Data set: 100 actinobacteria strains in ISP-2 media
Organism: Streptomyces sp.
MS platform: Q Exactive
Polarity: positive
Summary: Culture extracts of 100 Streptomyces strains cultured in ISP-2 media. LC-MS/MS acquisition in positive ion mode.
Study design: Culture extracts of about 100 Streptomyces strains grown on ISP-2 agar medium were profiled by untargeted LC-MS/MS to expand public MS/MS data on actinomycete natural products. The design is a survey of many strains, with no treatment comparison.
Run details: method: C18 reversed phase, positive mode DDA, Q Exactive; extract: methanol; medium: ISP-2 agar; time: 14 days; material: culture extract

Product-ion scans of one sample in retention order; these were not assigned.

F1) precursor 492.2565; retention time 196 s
327.1776 100
281.1721 16
301.1983 14
492.2570 8
328.1811 8
237.1347 7
299.1826 7
300.1667 4

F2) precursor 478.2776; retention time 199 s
313.1984 100
287.2191 20
251.1503 15
478.2775 11
314.2019 7
296.1718 7
215.1391 4

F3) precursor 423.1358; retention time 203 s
341.0933 100
264.0633 50
323.0826 33
114.0373 32
188.0706 21
191.1180 19
120.0808 14
205.0973 11
342.0963 8
210.0526 6
381.2861 4
192.0420 4
212.1756 3
219.1129 3

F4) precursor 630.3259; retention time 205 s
447.2351 100
431.2401 45
612.3142 30
421.2559 20
448.2382 13
405.2610 9
432.2437 8
613.3185 7
237.1345 6
412.1974 5
429.2243 4
129.1024 4
344.1818 3
360.1920 3

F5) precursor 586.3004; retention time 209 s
403.2090 100
568.2875 22
377.2296 17
404.2125 10
229.1548 9
368.1721 7
386.1818 5
159.0918 4
569.2907 4
385.1986 4

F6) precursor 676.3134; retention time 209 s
415.2088 100
479.2073 38
416.2119 17
580.2879 12
644.2863 12
389.2296 10
453.2276 9
397.1985 7
511.2331 6
447.2350 5
480.2101 5
398.1815 5
380.1721 3

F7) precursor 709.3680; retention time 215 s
295.1403 100
302.1500 78
380.2294 29
181.0972 14
408.2243 12
303.1534 7
363.2023 7
296.1440 6
205.0972 5

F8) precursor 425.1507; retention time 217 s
341.0933 100
264.0632 50
323.0826 13
233.1649 9
120.0808 8
114.0373 6
342.0965 6
192.0420 5
166.0863 3

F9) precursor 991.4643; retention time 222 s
808.3741 100
348.1668 43
973.4519 39
764.3837 38
411.2143 31
790.3625 29
485.2981 26
746.3742 26
782.3954 24
826.3849 23
809.3763 19
729.3486 19
494.2519 18
183.0879 14
299.1826 13
955.4389 13
254.1611 13
791.3542 13

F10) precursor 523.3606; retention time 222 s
459.3080 100
191.1291 26
491.3342 17
460.3109 15
304.2132 4

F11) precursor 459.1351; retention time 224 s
341.0933 100
264.0633 67
323.0827 12
409.2926 9
192.0420 9
427.3028 8
114.0374 7
342.0964 6
229.1544 4
367.2707 4
294.1529 4
191.1292 4
265.0669 3
142.0977 3

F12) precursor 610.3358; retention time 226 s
578.3088 100
579.3118 23
384.2031 17
341.1973 9
330.1559 7
560.2977 6
412.1981 6
342.1814 4
288.1342 4
519.2597 3
